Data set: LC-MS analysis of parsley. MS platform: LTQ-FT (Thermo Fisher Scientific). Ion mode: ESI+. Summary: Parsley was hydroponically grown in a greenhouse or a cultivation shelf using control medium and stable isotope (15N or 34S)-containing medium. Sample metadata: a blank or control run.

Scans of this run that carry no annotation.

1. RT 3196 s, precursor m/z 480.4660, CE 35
255.1189=17%
283.1038=15%
306.0532=16%
377.0568=17%
379.3264=16%
387.1913=18%
393.2184=36%
422.4382=27%
434.4718=17%
435.1250=22%
445.1807=45%
460.0534=23%
462.1292=100%
463.0312=16%

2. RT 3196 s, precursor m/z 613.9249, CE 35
336.3128=27%
344.3056=33%
358.2165=38%
384.0684=35%
515.2036=21%
522.5029=25%
525.5219=22%
539.2029=39%
553.3620=45%
556.5911=59%
567.9130=100%
577.8596=22%
593.7915=35%
596.5385=23%

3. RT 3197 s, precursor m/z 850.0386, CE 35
778.0673=92%
812.1387=100%
813.6370=51%

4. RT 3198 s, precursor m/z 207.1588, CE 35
89.0129=19%
132.9318=48%
145.0900=31%
150.9798=100%
189.1272=4%

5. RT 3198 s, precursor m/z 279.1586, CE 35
94.9649=3%
148.9823=31%
167.0668=4%
201.0090=8%
204.8080=100%
221.1414=10%
233.0936=9%
234.7852=4%
243.2647=5%
251.0497=4%
261.0244=18%

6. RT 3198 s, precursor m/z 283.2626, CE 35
94.9497=20%
108.9876=17%
121.1202=12%
123.1071=9%
134.9477=17%
149.1234=15%
163.1928=10%
165.0467=11%
177.1086=14%
209.0941=8%
212.9604=9%
247.2643=40%
265.2687=100%
266.9929=8%

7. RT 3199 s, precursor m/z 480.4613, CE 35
169.1820=28%
191.1290=28%
214.1226=17%
261.2906=15%
363.0924=18%
420.1547=16%
434.0309=15%
439.0199=100%
444.2275=39%
445.0251=19%
453.0774=22%
462.0877=99%
463.0607=25%
471.4845=23%

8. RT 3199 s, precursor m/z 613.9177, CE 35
296.1888=51%
311.1916=53%
358.1288=100%
411.4042=38%
415.2374=63%
425.2858=73%
443.3175=56%
453.2064=75%
498.4031=47%
539.4838=71%
540.8648=38%
543.3292=34%
569.2501=72%
594.4850=77%

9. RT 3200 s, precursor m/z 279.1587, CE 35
95.1046=3%
120.8968=3%
148.9449=36%
166.8044=5%
191.1404=3%
201.0852=5%
204.8799=100%
217.1661=6%
219.2034=4%
221.2183=10%
234.9800=9%
243.2888=7%
261.1645=29%
263.0136=6%

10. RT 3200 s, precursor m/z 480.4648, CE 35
222.8641=26%
286.1744=38%
311.1322=24%
348.7686=29%
364.9871=20%
369.8939=21%
403.1087=36%
416.0281=23%
417.1263=44%
422.0064=26%
458.3755=30%
462.0930=100%
463.2300=84%
470.9291=26%

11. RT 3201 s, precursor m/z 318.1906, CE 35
155.1195=9%
169.0939=6%
226.7858=7%
237.1579=8%
243.0648=8%
254.9007=26%
262.2155=18%
269.2181=12%
272.0036=11%
273.0799=21%
283.1624=19%
287.0999=5%
300.1985=96%
300.9590=100%

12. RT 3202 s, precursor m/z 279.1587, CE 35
148.9368=34%
166.8557=6%
177.1558=3%
179.1207=5%
204.2150=6%
204.8849=100%
217.0524=6%
221.1749=10%
233.0976=10%
234.9537=7%
237.1541=10%
243.2679=7%
261.1829=35%
263.1745=3%

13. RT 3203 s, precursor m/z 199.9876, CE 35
82.9999=5%
158.9298=100%
182.2011=6%

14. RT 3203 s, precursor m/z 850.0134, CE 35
768.5074=55%
790.6910=100%
811.2086=82%
830.7458=97%
832.0043=85%

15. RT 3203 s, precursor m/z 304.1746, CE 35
113.0755=8%
183.1253=5%
193.8121=3%
199.0661=5%
228.2618=4%
241.0837=14%
254.8384=7%
262.9672=21%
268.9598=27%
271.2325=3%
273.2678=4%
280.8643=3%
286.2479=52%
287.0826=100%

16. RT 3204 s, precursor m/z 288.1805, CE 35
109.0194=8%
167.1449=8%
197.1704=9%
223.9254=9%
225.1464=8%
239.0251=9%
242.1419=13%
243.2314=9%
244.1441=8%
246.9746=15%
256.9605=16%
258.0771=6%
270.1809=100%
271.2009=85%

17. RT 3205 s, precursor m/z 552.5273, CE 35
220.8186=80%
223.1374=52%
276.7192=63%
300.2874=72%
371.2122=97%
456.9855=86%
469.4521=43%
492.0367=62%
493.7042=47%
495.4546=94%
516.1188=100%
524.6354=52%
532.0415=70%
534.1383=76%

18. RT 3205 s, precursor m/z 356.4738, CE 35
132.8397=3%
267.9817=4%
310.1628=3%
313.3917=3%
320.3737=8%
338.2455=100%
339.3445=12%

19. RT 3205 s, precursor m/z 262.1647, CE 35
115.9452=15%
172.1986=10%
185.1201=17%
188.0166=7%
202.0891=5%
206.0449=14%
215.9528=11%
217.0276=9%
221.0660=31%
226.2080=29%
226.9080=79%
243.9888=25%
245.0011=100%
247.0668=6%

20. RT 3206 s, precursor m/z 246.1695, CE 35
204.8663=32%
211.0563=5%
223.0075=3%
228.9474=100%

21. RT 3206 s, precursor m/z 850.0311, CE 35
419.8603=58%
479.5203=49%
647.1446=100%
692.6144=55%
804.7983=96%

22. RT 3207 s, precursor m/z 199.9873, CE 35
68.9656=5%
82.9679=5%
97.0879=3%
129.0990=3%
158.9407=100%
182.1230=8%

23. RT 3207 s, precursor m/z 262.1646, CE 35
116.0572=8%
122.1105=5%
137.1212=6%
185.0802=8%
188.1801=6%
194.0633=5%
202.9747=9%
206.0806=14%
221.0758=31%
226.9143=100%
233.8216=5%
243.9163=43%
244.9976=92%
249.2858=8%

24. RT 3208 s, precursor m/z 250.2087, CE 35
114.8703=18%
115.9980=12%
116.9939=13%
136.1014=11%
162.0544=6%
165.9186=6%
173.8126=100%
180.1197=9%
207.1058=15%
208.7562=36%
222.1579=6%
232.0711=100%
233.1086=19%
241.0187=6%

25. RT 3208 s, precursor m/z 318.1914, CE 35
123.0206=6%
168.9848=7%
183.2164=7%
186.9421=4%
210.1949=7%
224.8753=7%
254.9868=22%
260.2790=6%
272.1434=8%
273.0956=8%
276.7914=17%
283.0362=75%
300.0795=81%
301.1140=100%

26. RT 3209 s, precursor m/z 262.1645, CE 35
115.9239=19%
120.0534=7%
127.1087=14%
169.2031=10%
172.0777=9%
176.1807=9%
185.0681=15%
206.2229=9%
215.8181=15%
221.0639=30%
226.0389=22%
226.8704=100%
243.9800=86%
245.0213=96%

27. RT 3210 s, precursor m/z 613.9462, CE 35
282.9083=14%
311.1816=19%
382.2811=15%
409.0442=23%
534.2542=15%
539.8132=67%
549.2000=45%
559.5602=15%
568.0521=27%
569.9695=20%
578.2447=56%
594.9959=50%
596.1468=100%
597.2979=41%

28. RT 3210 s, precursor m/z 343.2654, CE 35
269.2293=4%
307.2288=5%
325.1599=100%

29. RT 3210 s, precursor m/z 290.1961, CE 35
98.9396=5%
127.1379=7%
169.0897=16%
172.0012=6%
192.9684=4%
226.9965=41%
237.1165=8%
240.8340=8%
245.9393=7%
247.0315=8%
248.8958=10%
255.2005=15%
272.3051=36%
273.0779=100%

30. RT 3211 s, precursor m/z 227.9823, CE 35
169.0840=8%
170.0867=3%
175.1028=5%
186.9451=100%
193.1548=7%
209.1346=12%
210.1016=14%
210.9847=7%

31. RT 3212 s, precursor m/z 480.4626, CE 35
232.0271=36%
235.8038=30%
266.9336=28%
364.3899=22%
378.2181=26%
420.3920=39%
422.2521=22%
429.3108=52%
440.9702=22%
444.3603=36%
445.2914=39%
448.3881=24%
462.1294=71%
462.9888=100%

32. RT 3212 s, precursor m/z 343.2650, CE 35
301.3131=3%
307.1986=4%
325.2065=100%

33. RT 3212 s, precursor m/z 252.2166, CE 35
150.9387=3%
163.9644=3%
173.7912=3%
174.8962=3%
196.1549=4%
206.1038=6%
207.0514=100%
211.0625=17%
234.1208=32%
234.9800=4%

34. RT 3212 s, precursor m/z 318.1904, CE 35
123.1347=7%
196.1945=6%
227.0054=7%
255.0143=19%
262.1625=8%
265.3127=7%
269.0339=18%
272.0163=8%
273.1014=19%
276.9516=9%
282.9452=65%
300.2109=77%
301.0698=100%
302.0483=6%

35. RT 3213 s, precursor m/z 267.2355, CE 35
94.9697=14%
122.9939=24%
171.0588=12%
193.1693=17%
209.0311=47%
211.0104=17%
223.1479=13%
225.0698=20%
226.0968=14%
231.2443=24%
234.9608=50%
249.1648=100%
250.0961=32%
251.1073=38%

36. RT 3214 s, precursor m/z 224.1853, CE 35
182.9649=35%
207.0256=100%
208.0382=9%

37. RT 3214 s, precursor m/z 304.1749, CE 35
108.9710=5%
204.9055=5%
241.0670=10%
245.0500=9%
254.7955=7%
257.9775=10%
259.8883=6%
262.8156=59%
263.8698=8%
268.1899=5%
268.9276=13%
280.6898=15%
286.2710=89%
287.0170=100%

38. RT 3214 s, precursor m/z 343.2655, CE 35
325.3191=100%

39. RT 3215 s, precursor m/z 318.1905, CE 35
169.0074=15%
177.0334=8%
186.2143=10%
241.1033=10%
254.9828=24%
269.0139=32%
271.8589=16%
272.9476=9%
276.7646=7%
282.9059=79%
287.0276=8%
300.1471=54%
300.8567=100%
308.7043=11%

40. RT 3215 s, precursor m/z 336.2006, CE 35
123.1195=33%
154.9764=8%
168.8968=16%
173.1191=15%
195.1322=7%
237.9930=8%
249.1400=11%
268.8298=10%
273.3285=10%
278.2635=12%
295.1432=14%
318.1848=100%
319.0204=50%
323.8611=8%

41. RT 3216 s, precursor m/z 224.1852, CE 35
182.9046=34%
207.0383=100%
208.1156=9%

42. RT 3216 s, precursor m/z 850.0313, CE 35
785.8975=100%

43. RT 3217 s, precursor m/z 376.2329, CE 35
111.0029=9%
123.1298=6%
155.1963=14%
177.1712=12%
270.2296=7%
295.0443=8%
296.3124=7%
319.2267=8%
329.7686=14%
335.0268=9%
341.0688=47%
352.8376=8%
358.3066=100%
359.1208=47%

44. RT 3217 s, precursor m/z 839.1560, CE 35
642.5425=100%
677.4853=79%
725.0615=58%
762.7385=55%

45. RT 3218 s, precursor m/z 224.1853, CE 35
182.9651=39%
207.1072=100%
208.0593=8%

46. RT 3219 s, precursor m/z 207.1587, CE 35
88.9163=21%
133.0597=48%
144.9753=30%
151.0336=100%
189.1130=6%

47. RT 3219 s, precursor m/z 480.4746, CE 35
242.1329=16%
249.0065=17%
257.1153=18%
314.2078=11%
319.9193=11%
335.0188=16%
342.0436=12%
378.2833=21%
399.0220=16%
399.8861=13%
407.2217=13%
435.3796=55%
462.2562=100%
463.1023=72%

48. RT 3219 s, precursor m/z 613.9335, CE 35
210.8579=20%
306.3401=42%
356.9552=44%
379.0508=20%
481.1175=37%
484.3465=26%
553.5195=100%
555.1405=34%
556.1514=20%
560.4286=32%
567.3865=20%
595.4544=89%
596.4435=43%
598.2557=23%

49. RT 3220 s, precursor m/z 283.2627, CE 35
94.8994=19%
108.9844=15%
120.9988=11%
122.9994=13%
135.1141=13%
149.0545=16%
163.0643=10%
209.1410=9%
213.1035=6%
237.0518=10%
241.2873=11%
241.9626=20%
247.3042=40%
265.1267=100%

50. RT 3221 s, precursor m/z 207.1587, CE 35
89.0171=18%
132.9534=51%
145.0704=27%
150.9498=100%
189.1652=5%

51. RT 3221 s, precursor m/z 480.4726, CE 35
187.1565=18%
191.0486=13%
267.2542=19%
275.0010=11%
281.3028=19%
332.2351=11%
404.7528=19%
426.7048=11%
435.4033=19%
438.4630=12%
439.5100=11%
451.7511=16%
462.5555=100%
463.3735=41%

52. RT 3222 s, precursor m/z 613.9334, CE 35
277.0240=35%
297.9727=26%
299.7252=26%
357.2422=100%
412.9173=23%
466.3363=30%
483.2943=23%
522.6616=23%
536.6367=45%
559.3593=49%
569.4777=32%
577.4255=64%
595.3519=24%
596.1807=35%

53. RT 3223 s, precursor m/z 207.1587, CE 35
88.9618=21%
133.0652=46%
145.0404=36%
151.0888=100%
189.1508=8%

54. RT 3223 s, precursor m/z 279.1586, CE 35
95.0547=4%
135.0930=4%
149.0006=33%
161.0343=4%
166.8062=4%
191.1961=9%
204.9020=100%
221.2460=5%
223.0486=6%
233.0600=6%
235.2323=4%
238.0632=4%
261.0318=37%
263.1495=4%

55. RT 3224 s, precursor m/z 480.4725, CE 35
195.1242=19%
312.2861=20%
331.2802=17%
371.2079=22%
374.9932=32%
385.4637=17%
412.7597=17%
417.1273=21%
431.4344=21%
435.3922=20%
438.7257=18%
444.8684=39%
462.4126=100%
463.1607=68%

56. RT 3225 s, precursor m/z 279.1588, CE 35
123.1346=4%
148.9435=26%
167.0447=5%
190.9502=6%
195.1306=4%
203.0868=4%
205.0012=100%
219.1190=8%
221.1069=15%
233.2520=6%
234.7327=10%
261.1455=29%
262.2581=4%
263.1359=5%

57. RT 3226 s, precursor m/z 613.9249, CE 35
193.1210=67%
300.1778=60%
449.4279=46%
495.5335=45%
498.9345=46%
500.3353=50%
531.5560=100%
532.5841=55%
538.6796=67%
555.2674=49%
571.3782=89%
595.5318=85%
596.2213=49%
597.1019=52%

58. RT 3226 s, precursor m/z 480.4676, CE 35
164.9976=12%
201.1035=11%
255.0304=10%
296.8392=15%
399.0574=10%
420.8924=38%
422.2140=14%
435.4766=11%
436.3793=8%
444.0847=12%
445.1397=17%
459.6536=28%
462.3412=100%
463.2836=27%

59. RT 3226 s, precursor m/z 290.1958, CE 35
157.1182=4%
165.0111=4%
169.1112=8%
170.9881=3%
226.7540=39%
234.1244=3%
241.0973=7%
247.2248=3%
249.0191=15%
255.2159=8%
263.2336=3%
266.9145=4%
272.2727=43%
272.9403=100%

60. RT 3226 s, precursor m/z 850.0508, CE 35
568.9024=44%
792.3101=24%
834.8227=100%

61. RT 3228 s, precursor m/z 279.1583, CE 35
123.0241=4%
148.9379=27%
167.0133=4%
177.1551=4%
201.0310=6%
204.9872=100%
221.0954=9%
233.1232=4%
236.9080=4%
243.1124=8%
261.0874=17%

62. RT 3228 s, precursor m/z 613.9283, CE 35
267.0598=35%
306.1063=25%
353.3381=44%
355.0259=41%
358.2895=44%
425.4340=19%
455.5015=90%
471.3099=20%
497.4529=31%
553.5200=64%
569.2908=18%
572.8872=100%
579.1370=21%
595.2043=91%

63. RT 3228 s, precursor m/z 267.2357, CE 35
97.0137=9%
123.0129=31%
169.0220=15%
170.9109=8%
206.8850=12%
209.0357=24%
211.1101=15%
221.2273=8%
225.8876=13%
231.1917=28%
234.9485=26%
249.1133=100%
250.1137=23%
251.0889=21%

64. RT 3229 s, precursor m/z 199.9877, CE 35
84.0795=3%
158.8776=100%
164.1754=3%
181.0920=3%
182.0266=7%

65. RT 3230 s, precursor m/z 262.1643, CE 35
99.0851=9%
113.0698=9%
116.0889=11%
191.1566=5%
203.1006=4%
206.1188=17%
208.8835=4%
216.0784=10%
220.0814=3%
221.1332=19%
226.1678=18%
226.9161=100%
244.0212=53%
244.9031=40%

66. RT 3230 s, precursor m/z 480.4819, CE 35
260.2908=38%
308.9412=38%
334.3222=35%
335.8654=33%
391.6710=66%
392.9113=66%
420.0634=33%
421.1545=36%
423.2437=94%
438.8784=32%
439.6934=32%
444.2491=53%
445.1372=38%
463.2596=100%

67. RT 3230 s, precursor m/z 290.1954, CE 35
169.0756=5%
170.9684=4%
171.8671=5%
172.9079=4%
185.0049=8%
216.0873=4%
227.0535=13%
236.7983=3%
248.2560=6%
249.1024=14%
254.9602=12%
262.0451=7%
271.9800=18%
273.0083=100%

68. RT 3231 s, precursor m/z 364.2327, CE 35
123.0895=16%
247.2009=8%
264.0765=10%
297.2076=8%
305.0751=10%
306.2063=13%
319.2674=18%
320.1784=19%
323.0332=19%
329.0636=13%
336.3373=22%
344.2012=10%
346.1133=100%
347.1951=17%

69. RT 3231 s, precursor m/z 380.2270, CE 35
137.0877=5%
179.1226=8%
252.0121=7%
271.1432=5%
299.1237=6%
318.9602=5%
323.3955=4%
327.1986=5%
335.2292=6%
339.0005=24%
345.3093=11%
348.4066=5%
362.2225=100%
363.3286=18%

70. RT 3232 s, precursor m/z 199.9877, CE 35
81.0514=3%
111.0810=3%
158.9367=100%

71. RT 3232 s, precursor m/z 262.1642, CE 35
98.9005=28%
116.1010=24%
127.0346=25%
167.1182=17%
172.1965=32%
185.0013=26%
187.8843=25%
206.0805=64%
209.1564=21%
216.0022=13%
221.0804=91%
238.7917=32%
244.1474=87%
244.9866=100%

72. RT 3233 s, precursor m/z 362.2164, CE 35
138.9106=7%
149.0576=13%
178.9367=7%
221.1931=21%
299.0734=28%
305.1313=11%
313.1255=15%
315.9084=10%
316.7939=11%
318.3904=8%
321.1529=10%
331.0535=11%
344.3024=100%
345.1876=14%

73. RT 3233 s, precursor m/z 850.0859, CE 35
744.3830=94%
790.5421=42%
813.6323=77%
832.0468=100%

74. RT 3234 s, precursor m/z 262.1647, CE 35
98.9618=10%
115.8547=7%
204.2052=5%
206.0107=9%
209.1163=6%
216.2218=7%
221.0299=12%
225.7797=8%
226.8154=100%
239.0658=7%
240.9177=6%
244.0765=41%
245.0849=40%
247.1687=6%

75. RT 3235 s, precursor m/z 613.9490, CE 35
257.0743=82%
308.0552=34%
469.0082=33%
496.4514=57%
525.4378=35%
554.5033=40%
555.1360=45%
556.4247=69%
567.9407=52%
570.7746=29%
571.5999=33%
577.5287=70%
586.1475=40%
596.4818=100%

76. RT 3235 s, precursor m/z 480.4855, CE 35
139.0179=16%
255.0173=23%
307.2120=20%
352.4014=10%
358.1183=21%
374.8947=12%
380.9902=16%
406.9968=26%
420.2283=22%
423.0244=31%
434.9757=57%
444.3758=13%
462.1609=100%
463.1680=66%

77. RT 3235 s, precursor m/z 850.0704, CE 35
681.0269=54%
831.7560=100%

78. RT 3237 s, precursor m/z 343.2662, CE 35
255.1195=6%
307.3112=5%
325.2313=100%

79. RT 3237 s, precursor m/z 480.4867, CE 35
293.3517=37%
298.1302=30%
309.1137=22%
313.2921=19%
384.1208=47%
390.9980=22%
393.0946=67%
398.9904=22%
420.3634=66%
423.3950=77%
427.3057=35%
433.7006=20%
462.3405=100%
463.1876=89%

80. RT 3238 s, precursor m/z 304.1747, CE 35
137.1010=4%
168.9408=7%
210.9899=6%
220.2379=5%
227.0884=8%
241.0025=7%
250.9305=4%
257.9680=3%
262.8501=13%
268.8660=13%
273.3106=4%
285.1670=4%
286.1592=39%
287.0076=100%

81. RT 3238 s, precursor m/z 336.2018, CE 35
114.9361=16%
123.0700=37%
161.1482=14%
169.2037=18%
214.9092=20%
251.1588=23%
261.1035=26%
273.7452=19%
291.0318=28%
292.0425=20%
300.7549=35%
312.6861=13%
318.3412=100%
319.2504=33%

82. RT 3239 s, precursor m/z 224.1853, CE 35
182.8381=48%
207.0849=100%
208.1106=12%

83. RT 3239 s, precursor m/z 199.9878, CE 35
98.0521=3%
158.8787=100%
181.0439=4%
182.0732=3%
183.0142=3%

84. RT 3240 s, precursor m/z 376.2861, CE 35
215.0924=13%
225.0097=13%
246.1995=16%
253.1494=16%
312.2110=15%
313.2298=100%
326.8994=19%
330.0858=18%
331.2072=30%
332.9358=24%
340.9194=25%
358.1498=66%
359.1212=39%
360.0825=14%

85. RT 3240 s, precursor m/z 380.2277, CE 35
123.0966=10%
150.9422=7%
215.0326=12%
217.9950=7%
290.0644=10%
293.2708=9%
297.0504=16%
299.0969=8%
318.1197=11%
336.9183=9%
338.9821=25%
344.3547=26%
362.1830=100%
363.1476=39%

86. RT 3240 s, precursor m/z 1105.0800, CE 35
1007.7927=86%
1067.1914=47%
1086.6752=100%

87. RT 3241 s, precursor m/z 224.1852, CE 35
177.9600=3%
182.8454=52%
207.0834=100%
208.0224=19%

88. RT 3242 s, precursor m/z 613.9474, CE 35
228.8417=14%
277.3409=17%
310.3105=14%
438.0563=28%
459.8613=28%
490.2845=37%
499.3517=33%
508.2238=28%
553.5206=13%
567.8852=15%
569.9379=31%
570.5488=50%
595.4079=100%
596.5561=14%

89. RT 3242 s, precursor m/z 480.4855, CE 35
169.1099=39%
191.1338=14%
194.8583=20%
231.1688=14%
292.2562=17%
353.1977=16%
358.8800=20%
393.8000=55%
433.3018=14%
435.9285=33%
438.2881=14%
443.8920=51%
462.0705=70%
463.2578=100%

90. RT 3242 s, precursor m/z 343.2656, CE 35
255.1263=3%
307.0611=4%
325.2314=100%

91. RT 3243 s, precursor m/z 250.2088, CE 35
114.9747=19%
115.9202=24%
117.8965=20%
136.0613=15%
170.0519=9%
173.1020=77%
174.0808=87%
180.2259=16%
191.0148=20%
204.0838=68%
208.9824=34%
228.1851=10%
232.0650=100%
232.9564=14%
